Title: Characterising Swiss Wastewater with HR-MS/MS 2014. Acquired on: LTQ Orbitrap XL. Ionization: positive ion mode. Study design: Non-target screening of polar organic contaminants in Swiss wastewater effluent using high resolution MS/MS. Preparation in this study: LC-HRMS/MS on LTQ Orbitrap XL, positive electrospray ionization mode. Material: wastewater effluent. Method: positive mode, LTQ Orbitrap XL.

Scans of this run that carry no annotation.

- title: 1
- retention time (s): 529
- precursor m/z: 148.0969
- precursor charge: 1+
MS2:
132.9571 (100%)
132.0234 (98%)
117.8689 (68%)
107.9115 (39%)
106.9612 (17%)
104.9225 (22%)
93.9569 (10%)
83.9574 (10%)
76.8861 (15%)
75.0000 (7%)
73.9093 (27%)
60.0833 (6%)
//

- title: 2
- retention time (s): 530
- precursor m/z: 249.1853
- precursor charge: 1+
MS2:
230.9532 (100%)
207.0591 (23%)
204.9729 (35%)
202.9916 (19%)
191.0291 (21%)
188.9615 (27%)
174.9964 (10%)
165.0034 (24%)
150.9471 (15%)
146.9376 (18%)
132.9661 (16%)
122.9752 (7%)
120.9507 (14%)
108.9130 (12%)
//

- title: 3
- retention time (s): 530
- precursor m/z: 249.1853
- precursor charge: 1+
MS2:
189.1638 (10%)
175.1121 (8%)
165.1273 (100%)
151.1117 (27%)
147.1169 (19%)
137.0961 (11%)
133.1010 (15%)
123.1166 (16%)
123.0800 (16%)
121.1009 (42%)
119.0853 (9%)
107.0853 (19%)
99.0802 (15%)
85.0644 (12%)
//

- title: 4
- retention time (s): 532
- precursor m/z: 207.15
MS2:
191.9152 (2%)
189.9304 (10%)
188.9276 (100%)
178.9599 (6%)
174.8854 (5%)
164.9316 (6%)
163.0131 (6%)
160.9664 (13%)
150.9409 (13%)
146.9747 (7%)
145.0256 (3%)
132.9611 (9%)
129.0784 (2%)
106.8836 (6%)
//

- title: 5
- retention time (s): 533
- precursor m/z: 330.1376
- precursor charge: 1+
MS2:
313.8862 (89%)
313.0283 (100%)
303.1226 (9%)
299.0016 (17%)
295.7929 (44%)
295.0450 (12%)
287.0595 (5%)
285.0519 (19%)
272.9574 (6%)
270.9931 (3%)
269.0657 (4%)
267.1935 (6%)
257.1413 (5%)
192.9247 (4%)
//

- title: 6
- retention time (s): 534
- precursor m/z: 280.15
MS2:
263.0434 (51%)
261.9827 (100%)
252.1946 (11%)
248.0272 (59%)
238.1038 (17%)
234.1181 (34%)
220.0403 (16%)
190.0241 (30%)
188.9137 (36%)
145.9467 (8%)
135.8663 (27%)
134.9780 (24%)
118.0319 (46%)
116.9546 (42%)
//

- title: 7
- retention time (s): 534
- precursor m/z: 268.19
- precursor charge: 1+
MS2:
252.9469 (9%)
251.0359 (78%)
250.0307 (92%)
240.1060 (20%)
235.9951 (100%)
233.0464 (42%)
226.1764 (57%)
212.1783 (8%)
207.9155 (13%)
196.1301 (9%)
182.9762 (16%)
175.9928 (10%)
146.9748 (7%)
107.0303 (9%)
//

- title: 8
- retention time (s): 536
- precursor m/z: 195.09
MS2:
176.9134 (100%)
167.0284 (36%)
165.0494 (14%)
162.8292 (29%)
153.0202 (18%)
150.9950 (14%)
149.9707 (7%)
148.8909 (35%)
138.9755 (17%)
137.8520 (69%)
132.8595 (14%)
125.0170 (10%)
110.8868 (19%)
88.9057 (15%)
//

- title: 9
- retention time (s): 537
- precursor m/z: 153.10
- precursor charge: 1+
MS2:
138.9566 (4%)
135.8615 (54%)
134.9190 (100%)
124.9233 (40%)
120.8332 (31%)
110.9609 (10%)
108.9234 (61%)
96.9557 (3%)
95.0431 (18%)
92.9774 (24%)
84.9469 (4%)
83.9766 (19%)
83.0025 (24%)
//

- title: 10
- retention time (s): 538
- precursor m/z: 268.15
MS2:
253.0110 (12%)
252.0766 (6%)
250.8924 (52%)
249.9618 (90%)
240.1006 (27%)
235.9469 (100%)
233.0179 (23%)
226.0340 (91%)
221.9814 (8%)
209.2010 (7%)
205.0213 (6%)
177.9961 (6%)
176.0240 (6%)
115.9807 (11%)
//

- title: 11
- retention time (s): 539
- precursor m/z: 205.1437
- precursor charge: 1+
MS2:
189.9792 (17%)
188.9471 (100%)
179.0290 (11%)
174.8896 (9%)
164.8680 (29%)
163.0360 (6%)
161.0186 (22%)
151.0284 (24%)
146.9208 (13%)
132.9771 (41%)
129.0173 (7%)
122.9492 (5%)
106.9516 (9%)
71.8780 (24%)
//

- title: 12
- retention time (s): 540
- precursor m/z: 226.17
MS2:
209.0307 (20%)
207.9505 (58%)
197.9731 (10%)
190.8384 (8%)
184.0094 (66%)
181.9416 (8%)
180.0593 (21%)
169.9271 (100%)
148.9786 (4%)
148.0410 (3%)
141.9504 (17%)
140.9136 (4%)
140.0816 (4%)
104.9146 (5%)
//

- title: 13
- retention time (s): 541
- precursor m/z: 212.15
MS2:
194.9926 (21%)
194.0195 (100%)
185.0285 (19%)
183.9696 (17%)
179.9562 (6%)
169.9318 (87%)
167.9479 (5%)
166.9654 (8%)
166.0676 (10%)
155.9384 (7%)
152.0236 (4%)
126.0096 (7%)
98.8690 (4%)
76.9030 (69%)
//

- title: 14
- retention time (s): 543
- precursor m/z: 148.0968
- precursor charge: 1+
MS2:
132.8819 (100%)
131.9206 (35%)
121.9385 (23%)
117.9081 (17%)
105.0643 (15%)
93.9689 (11%)
89.0000 (2%)
74.0339 (17%)
72.8836 (10%)
58.0000 (2%)
//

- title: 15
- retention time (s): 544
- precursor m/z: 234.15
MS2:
216.9713 (100%)
216.1248 (39%)
206.0771 (6%)
201.9830 (4%)
198.9361 (3%)
191.9618 (10%)
188.0776 (9%)
173.9849 (4%)
163.9321 (3%)
134.0637 (2%)
//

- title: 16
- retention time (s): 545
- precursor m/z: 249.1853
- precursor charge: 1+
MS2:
231.0037 (100%)
212.9691 (13%)
207.0124 (15%)
204.9941 (24%)
203.0230 (24%)
193.0685 (10%)
190.9647 (12%)
189.1146 (17%)
185.0344 (8%)
174.9414 (14%)
172.9853 (13%)
164.9873 (11%)
146.9516 (11%)
121.0174 (10%)
//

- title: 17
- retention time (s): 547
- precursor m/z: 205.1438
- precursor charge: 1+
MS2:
189.8675 (13%)
189.0034 (100%)
178.9931 (12%)
164.9355 (38%)
162.8308 (7%)
160.9901 (33%)
150.9353 (26%)
148.9261 (8%)
147.0268 (16%)
145.0555 (13%)
132.8534 (45%)
128.8490 (11%)
106.9190 (5%)
88.9573 (10%)
//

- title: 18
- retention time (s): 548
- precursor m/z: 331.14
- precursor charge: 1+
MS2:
313.8655 (82%)
313.0539 (100%)
303.1899 (7%)
299.0320 (43%)
295.8969 (88%)
295.1273 (34%)
287.1515 (11%)
284.9195 (27%)
272.9964 (9%)
270.9174 (5%)
267.1312 (11%)
255.0380 (5%)
251.0717 (5%)
239.1082 (7%)
//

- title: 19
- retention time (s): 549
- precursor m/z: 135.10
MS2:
117.0872 (35%)
107.0132 (100%)
92.8853 (32%)
89.9601 (21%)
88.8829 (12%)
73.0234 (9%)
//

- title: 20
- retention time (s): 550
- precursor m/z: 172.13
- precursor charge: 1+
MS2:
154.9256 (68%)
153.9551 (100%)
144.0224 (7%)
140.9729 (3%)
129.9739 (15%)
127.9648 (26%)
125.9781 (11%)
111.0043 (4%)
109.0853 (9%)
98.0843 (3%)
94.9376 (3%)
90.0393 (3%)
88.9778 (17%)
72.8764 (4%)
//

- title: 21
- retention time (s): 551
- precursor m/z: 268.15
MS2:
250.9857 (56%)
249.9938 (100%)
240.0676 (9%)
236.0710 (14%)
233.0176 (7%)
231.9743 (5%)
226.0163 (65%)
222.0110 (5%)
211.9895 (6%)
209.9783 (14%)
208.1883 (5%)
204.9791 (22%)
197.9890 (8%)
193.8172 (4%)
//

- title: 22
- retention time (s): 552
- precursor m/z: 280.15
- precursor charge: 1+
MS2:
262.9009 (13%)
261.9409 (100%)
248.0412 (18%)
238.0155 (58%)
236.0973 (4%)
234.0481 (10%)
220.1882 (6%)
191.9871 (4%)
189.9537 (11%)
189.1111 (5%)
136.0108 (8%)
135.0712 (6%)
117.9767 (12%)
116.9298 (20%)
//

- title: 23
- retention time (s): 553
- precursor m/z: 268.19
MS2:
250.8873 (56%)
250.0542 (100%)
239.9940 (10%)
235.9677 (19%)
232.9893 (30%)
225.9436 (74%)
224.9628 (6%)
222.1244 (6%)
209.8548 (12%)
208.8421 (6%)
204.9505 (39%)
198.0886 (12%)
195.0671 (5%)
192.1165 (15%)
//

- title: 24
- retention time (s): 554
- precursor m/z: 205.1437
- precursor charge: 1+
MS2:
189.9762 (17%)
188.9583 (100%)
178.9881 (23%)
174.9845 (18%)
164.9379 (31%)
160.9504 (30%)
150.8595 (50%)
148.9704 (16%)
147.0186 (25%)
145.0569 (25%)
133.0043 (66%)
128.8579 (16%)
88.8757 (17%)
71.8861 (19%)
//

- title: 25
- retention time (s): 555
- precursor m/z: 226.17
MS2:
210.0148 (4%)
208.9130 (18%)
208.1134 (54%)
197.9695 (7%)
194.0353 (14%)
183.9727 (100%)
181.9629 (3%)
180.9421 (10%)
180.1039 (7%)
169.9566 (89%)
165.9386 (10%)
147.9356 (5%)
146.8978 (5%)
141.9092 (16%)
//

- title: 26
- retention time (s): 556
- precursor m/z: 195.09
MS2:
178.0096 (14%)
176.9029 (100%)
166.9412 (26%)
166.1028 (8%)
162.9283 (17%)
153.1429 (13%)
148.9891 (21%)
138.9809 (10%)
137.8682 (25%)
135.0638 (22%)
133.0219 (13%)
124.9792 (7%)
110.9704 (7%)
88.9464 (17%)
//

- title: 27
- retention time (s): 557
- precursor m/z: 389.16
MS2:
371.0727 (14%)
353.0325 (3%)
343.1483 (8%)
289.0031 (4%)
200.9245 (100%)
186.9468 (7%)
//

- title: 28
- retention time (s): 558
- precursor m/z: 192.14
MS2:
174.9330 (10%)
173.9860 (100%)
159.9227 (6%)
156.0404 (12%)
150.0473 (34%)
148.9302 (2%)
146.0421 (3%)
136.0155 (2%)
118.9542 (24%)
115.9966 (5%)
97.9367 (3%)
//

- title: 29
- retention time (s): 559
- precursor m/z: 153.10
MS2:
135.9249 (27%)
134.9426 (100%)
124.8309 (24%)
110.9874 (32%)
108.8564 (15%)
106.9483 (42%)
105.0833 (2%)
96.9212 (9%)
95.0259 (37%)
82.9988 (10%)
81.9547 (4%)
71.0051 (8%)
//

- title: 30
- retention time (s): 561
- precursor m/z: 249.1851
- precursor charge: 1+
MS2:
230.9973 (100%)
212.9507 (10%)
207.0459 (19%)
205.0347 (39%)
202.9487 (18%)
192.8817 (10%)
190.9459 (15%)
188.9882 (21%)
174.9364 (12%)
173.0772 (8%)
164.9451 (15%)
150.9617 (13%)
147.0092 (13%)
121.0514 (10%)
//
